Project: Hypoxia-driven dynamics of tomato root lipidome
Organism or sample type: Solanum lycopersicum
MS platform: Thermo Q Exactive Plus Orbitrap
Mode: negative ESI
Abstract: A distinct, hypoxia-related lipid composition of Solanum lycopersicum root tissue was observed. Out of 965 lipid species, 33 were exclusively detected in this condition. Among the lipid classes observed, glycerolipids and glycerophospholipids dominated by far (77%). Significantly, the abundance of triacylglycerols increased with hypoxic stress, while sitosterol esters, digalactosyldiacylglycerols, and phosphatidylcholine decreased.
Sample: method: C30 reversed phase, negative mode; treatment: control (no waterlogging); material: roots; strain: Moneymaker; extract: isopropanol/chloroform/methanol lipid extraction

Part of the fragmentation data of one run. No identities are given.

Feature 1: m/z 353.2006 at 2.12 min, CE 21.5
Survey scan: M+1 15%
        mz    Abund %
    69.351          8
   163.032          4
   353.203        100

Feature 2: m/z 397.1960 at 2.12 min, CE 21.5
        mz    Abund %
   147.055         11
   163.033        100
   295.127          4
   379.150          5

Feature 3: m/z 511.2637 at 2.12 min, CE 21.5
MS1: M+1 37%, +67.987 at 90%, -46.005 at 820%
        mz    Abund %
    68.994          5
   112.984         75
   163.033        100
   165.028          4
   165.978         10
   465.257         10

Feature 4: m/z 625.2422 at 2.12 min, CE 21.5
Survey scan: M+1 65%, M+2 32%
        mz    Abund %
    68.983         39
   100.932         17
   115.919         52
   158.974        100
   163.033         36
   461.191          6

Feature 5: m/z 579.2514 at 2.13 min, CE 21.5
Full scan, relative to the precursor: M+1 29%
        mz    Abund %
    68.994         10
   112.984        100
   163.032          6

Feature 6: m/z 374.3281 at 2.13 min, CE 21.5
        mz    Abund %
    69.056        100
    97.266          8
   110.770          4
   270.148          4
   358.014          6

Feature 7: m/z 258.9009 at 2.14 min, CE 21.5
        mz    Abund %
    99.924          5
   200.858        100

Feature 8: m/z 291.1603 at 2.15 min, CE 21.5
        mz    Abund %
    79.957          3
    88.886          3
   121.028         18
   134.036         11
   139.112          9
   141.127         28
   147.008          5
   165.028          3
   219.176          6
   247.171         18
   291.161        100

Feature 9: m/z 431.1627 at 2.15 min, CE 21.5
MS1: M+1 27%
        mz    Abund %
    68.994          9
   112.984        100
   163.033         40

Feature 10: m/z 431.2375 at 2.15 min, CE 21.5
        mz    Abund %
    68.994          8
    69.021         30
   112.984         75
   163.033         23
   431.238        100

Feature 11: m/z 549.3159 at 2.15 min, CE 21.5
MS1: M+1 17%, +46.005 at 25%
        mz    Abund %
   163.033        100
   549.316          6

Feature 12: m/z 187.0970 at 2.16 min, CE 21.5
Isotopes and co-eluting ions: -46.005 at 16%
        mz    Abund %
    50.968          2
    59.012          3
    63.991          3
    98.938          5
    99.924          6
   100.932          3
   113.925         12
   115.919          4
   116.927          5
   125.096         48
   126.099          3
   141.127          4
   142.897          5
   142.928          3
   143.898          7
   158.892          6
   159.893          9
   169.086          3
   187.097        100

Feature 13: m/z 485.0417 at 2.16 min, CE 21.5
        mz    Abund %
    53.918          5
   112.984          6
   115.920          7
   158.974         16
   163.033        100
   321.208          4
   337.184          5
   467.237         11

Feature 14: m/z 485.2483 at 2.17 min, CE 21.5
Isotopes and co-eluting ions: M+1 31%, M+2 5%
        mz    Abund %
    53.918          7
    53.921          4
   100.932          4
   112.984          6
   115.919         10
   147.055          5
   158.975         19
   163.033        100
   337.184          5
   467.237         12
   485.252         92

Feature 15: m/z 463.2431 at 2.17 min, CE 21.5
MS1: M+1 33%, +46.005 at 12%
        mz    Abund %
   163.033        100

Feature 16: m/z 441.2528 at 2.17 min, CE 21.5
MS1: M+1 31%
        mz    Abund %
    99.924          2
   100.925          1
   100.932          1
   112.984          3
   115.919          1
   144.922          1
   145.923          1
   163.033          3
   293.179          2
   327.057          2
   378.146          1
   396.155          3
   441.253        100

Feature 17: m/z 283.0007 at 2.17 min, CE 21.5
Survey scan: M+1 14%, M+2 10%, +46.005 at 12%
        mz    Abund %
    57.959          1
   254.092          1
   283.001        100

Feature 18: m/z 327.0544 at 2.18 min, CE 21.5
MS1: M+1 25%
        mz    Abund %
    52.937          1
    75.007          1
    83.049          1
   115.076          1
   162.025         15
   163.033         11
   164.020         13
   165.028          7
   165.978          3
   300.319          1
   327.055        100

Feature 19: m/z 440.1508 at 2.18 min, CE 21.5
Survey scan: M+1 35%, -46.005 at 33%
        mz    Abund %
    99.924         94
   100.932         23
   112.984         36
   115.919         56
   144.922         84
   163.032         46
   164.036         22
   304.809          5
   326.063         60
   334.166          7
   377.142         27
   395.153        100

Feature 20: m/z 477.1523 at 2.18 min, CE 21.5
        mz    Abund %
   100.932          5
   115.919         12
   158.975         25
   163.033         13
   279.233         31
   280.236        100

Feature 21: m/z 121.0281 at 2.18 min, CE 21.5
        mz    Abund %
    52.362          2
    60.216          2
    69.504         31
    97.266          2
   116.874          2
   121.028        100

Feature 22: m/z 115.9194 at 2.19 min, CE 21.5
        mz    Abund %
    99.924         12
   115.919        100

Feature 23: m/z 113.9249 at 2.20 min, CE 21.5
        mz    Abund %
    56.072          1
    68.994         13
    69.998         13
    97.930         12
   113.925        100

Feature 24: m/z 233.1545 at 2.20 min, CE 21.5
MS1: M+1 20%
        mz    Abund %
    83.049          1
   163.033          1
   169.084          1
   188.941          1
   193.767          1
   233.154        100

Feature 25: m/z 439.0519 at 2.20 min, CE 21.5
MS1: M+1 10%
        mz    Abund %
    68.994          7
   112.984         74
   162.025          8
   163.033         86
   164.035          4
   196.037          4
   241.217         45
   242.220         17
   325.059        100
   325.098          4
   394.139          5

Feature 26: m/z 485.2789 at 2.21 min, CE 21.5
        mz    Abund %
    53.918          6
    53.921          4
    70.028          7
   100.932          4
   112.984          6
   115.919          7
   147.056          4
   158.974         17
   163.033        100
   337.184          5
   467.238         13

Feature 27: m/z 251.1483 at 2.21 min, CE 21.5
        mz    Abund %
    52.940          1
   112.984          2
   129.018          5
   142.910          1
   173.009          2
   189.095          1
   207.138          2
   251.148        100

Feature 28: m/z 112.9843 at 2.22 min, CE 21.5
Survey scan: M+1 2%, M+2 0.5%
        mz    Abund %
    68.994        100
   112.984         10

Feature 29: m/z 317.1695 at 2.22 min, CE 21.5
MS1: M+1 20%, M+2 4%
        mz    Abund %
   147.055          8
   162.025          7
   163.033         55
   219.059          4
   255.187          3
   275.123          3
   289.175         32
   317.169        100

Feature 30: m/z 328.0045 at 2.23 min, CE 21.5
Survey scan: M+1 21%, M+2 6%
        mz    Abund %
   162.025          5
   165.978        100
   328.004         28

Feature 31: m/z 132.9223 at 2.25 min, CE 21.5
        mz    Abund %
   100.932          9
   115.919        100
   116.920          4
   132.922         18

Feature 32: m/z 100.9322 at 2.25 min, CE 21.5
        mz    Abund %
    99.924         25
   100.899          1
   100.925         24
   100.932        100

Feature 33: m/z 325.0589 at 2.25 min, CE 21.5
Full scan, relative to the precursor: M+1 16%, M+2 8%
        mz    Abund %
   161.017          1
   162.025         29
   163.032         14
   325.059        100

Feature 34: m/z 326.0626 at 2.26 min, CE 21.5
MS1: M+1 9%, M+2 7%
        mz    Abund %
   162.025         14
   163.030         15
   164.036          7
   326.062        100

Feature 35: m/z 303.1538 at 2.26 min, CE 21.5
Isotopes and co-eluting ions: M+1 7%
        mz    Abund %
    99.925          5
   115.919          9
   116.927          5
   144.922          6
   147.056          9
   162.024          8
   163.033         57
   199.850          9
   200.858         13
   241.172          3
   275.159         29
   303.154        100

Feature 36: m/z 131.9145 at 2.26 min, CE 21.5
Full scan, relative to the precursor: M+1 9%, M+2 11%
        mz    Abund %
    99.924          8
   100.932          6
   115.919        100

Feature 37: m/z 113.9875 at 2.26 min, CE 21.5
        mz    Abund %
    68.994        100
    69.998         82
    97.930         94
   113.988         13

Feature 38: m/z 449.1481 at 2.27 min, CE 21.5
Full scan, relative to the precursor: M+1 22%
        mz    Abund %
   163.033        100

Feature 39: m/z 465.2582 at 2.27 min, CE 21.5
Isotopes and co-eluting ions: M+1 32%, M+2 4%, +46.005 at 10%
        mz    Abund %
   163.033        100

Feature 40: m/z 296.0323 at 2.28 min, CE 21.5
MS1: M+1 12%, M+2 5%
        mz    Abund %
   171.101          1
   195.138          1
   239.070          1
   277.218          3
   278.222          2
   296.032        100

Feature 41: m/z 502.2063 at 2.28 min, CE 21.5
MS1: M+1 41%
        mz    Abund %
   150.001         37
   163.033          5
   351.197        100

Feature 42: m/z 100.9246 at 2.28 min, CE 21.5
        mz    Abund %
    99.924         29
   100.901          1
   100.925         29
   100.932        100
   100.966          1

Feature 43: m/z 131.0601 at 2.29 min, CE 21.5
        mz    Abund %
    59.012          2
    85.064          2
    87.044          4
    98.938          2
    99.924         16
   113.925         39
   131.060        100

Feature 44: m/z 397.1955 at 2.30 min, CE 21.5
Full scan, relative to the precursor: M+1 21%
        mz    Abund %
    68.937         23
   101.059          7
   147.055         47
   153.091          6
   162.025         22
   163.033        100
   247.091          7
   295.127         21
   311.122         33
   397.194         33

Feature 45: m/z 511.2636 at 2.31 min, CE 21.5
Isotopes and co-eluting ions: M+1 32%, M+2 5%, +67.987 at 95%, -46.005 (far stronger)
        mz    Abund %
    68.983         50
    68.994          9
   112.984         80
   163.033        100
   465.258          9

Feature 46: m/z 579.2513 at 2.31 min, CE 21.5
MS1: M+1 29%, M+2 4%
        mz    Abund %
    68.994         11
   112.984        100
   163.033          4

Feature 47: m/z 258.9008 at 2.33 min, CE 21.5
        mz    Abund %
    99.924          5
   200.858        100

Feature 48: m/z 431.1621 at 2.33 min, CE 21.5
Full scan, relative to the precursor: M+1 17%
        mz    Abund %
    68.994          9
   112.984        100
   163.032          4

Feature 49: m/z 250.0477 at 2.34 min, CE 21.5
        mz    Abund %
    57.974          5
   162.025          5
   250.048        100

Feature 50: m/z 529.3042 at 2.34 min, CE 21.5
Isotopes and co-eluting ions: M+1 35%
        mz    Abund %
    61.987          3
    68.992         28
   100.932          3
   103.916          1
   112.984          5
   115.919          5
   158.974         14
   163.032          7
   165.028          2
   165.978          1
   175.186          1
   279.232          2
   424.789          1
   529.305        100

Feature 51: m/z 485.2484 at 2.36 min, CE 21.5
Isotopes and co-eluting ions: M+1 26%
        mz    Abund %
    53.918          7
    53.921          7
   112.984         18
   115.919          6
   131.060         11
   147.055          4
   158.974         19
   163.033        100
   321.207          5
   337.182          7
   467.238         14

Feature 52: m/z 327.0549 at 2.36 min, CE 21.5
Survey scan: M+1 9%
        mz    Abund %
    69.022         23
    75.008          1
    83.049          2
   162.025         14
   163.033         11
   164.020         15
   165.028          7
   165.978          2
   184.024          1
   189.815          1
   258.937          1
   327.056        100

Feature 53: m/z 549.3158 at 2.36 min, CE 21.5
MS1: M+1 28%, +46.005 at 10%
        mz    Abund %
   163.033        100
   549.317          6

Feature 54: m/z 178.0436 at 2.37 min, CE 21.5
        mz    Abund %
   134.874         14
   134.987          9
   145.039          6
   146.047         19
   150.953          4
   162.025         68
   178.044        100

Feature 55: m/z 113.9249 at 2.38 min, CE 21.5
        mz    Abund %
    68.994         12
    69.998         11
    73.921          1
    97.930         12
   113.925        100

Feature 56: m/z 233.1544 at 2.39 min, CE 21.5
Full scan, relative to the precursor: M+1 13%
        mz    Abund %
    64.940          1
    99.007          1
   129.018          1
   145.012          1
   163.033          2
   169.083          1
   188.943          1
   191.007          1
   205.044          1
   233.154        100

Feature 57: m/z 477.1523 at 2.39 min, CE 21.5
        mz    Abund %
   100.932          5
   115.919         10
   158.974         20
   163.032          7
   279.233         30
   280.236        100

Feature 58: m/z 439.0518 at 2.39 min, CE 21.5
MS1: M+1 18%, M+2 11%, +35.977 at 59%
        mz    Abund %
    68.994          6
   112.984         73
   162.025          5
   163.033         76
   196.037         10
   241.217         89
   242.221         18
   325.059        100

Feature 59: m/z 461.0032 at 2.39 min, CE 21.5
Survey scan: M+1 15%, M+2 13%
        mz    Abund %
    83.889          2
   149.039          3
   163.033         13
   165.978          6
   232.078          2
   259.091          7
   363.074          3
   447.288          2
   461.003        100

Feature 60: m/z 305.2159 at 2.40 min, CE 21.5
        mz    Abund %
    79.956          1
    93.045          1
    99.924          1
   100.932          1
   115.919          2
   144.922          2
   155.142          1
   163.032          2
   165.028          1
   200.850          2
   201.859          5
   246.823          1
   261.185          1
   305.213        100

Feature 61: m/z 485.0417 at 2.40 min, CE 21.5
        mz    Abund %
    53.918          6
    53.921          8
    68.994          5
   100.932          7
   112.984         36
   115.919         22
   131.060         26
   147.055         18
   158.974         44
   163.033        100
   256.237          5
   325.060          6
   337.218         14
   352.199          6
   467.236         15

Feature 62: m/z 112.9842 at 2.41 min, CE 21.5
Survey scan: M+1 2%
        mz    Abund %
    68.994        100
   112.984         10

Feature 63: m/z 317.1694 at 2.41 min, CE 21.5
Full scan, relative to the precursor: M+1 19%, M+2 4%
        mz    Abund %
    69.001          5
   147.055          8
   162.025          8
   163.033         55
   219.059          3
   289.175         30
   317.169        100
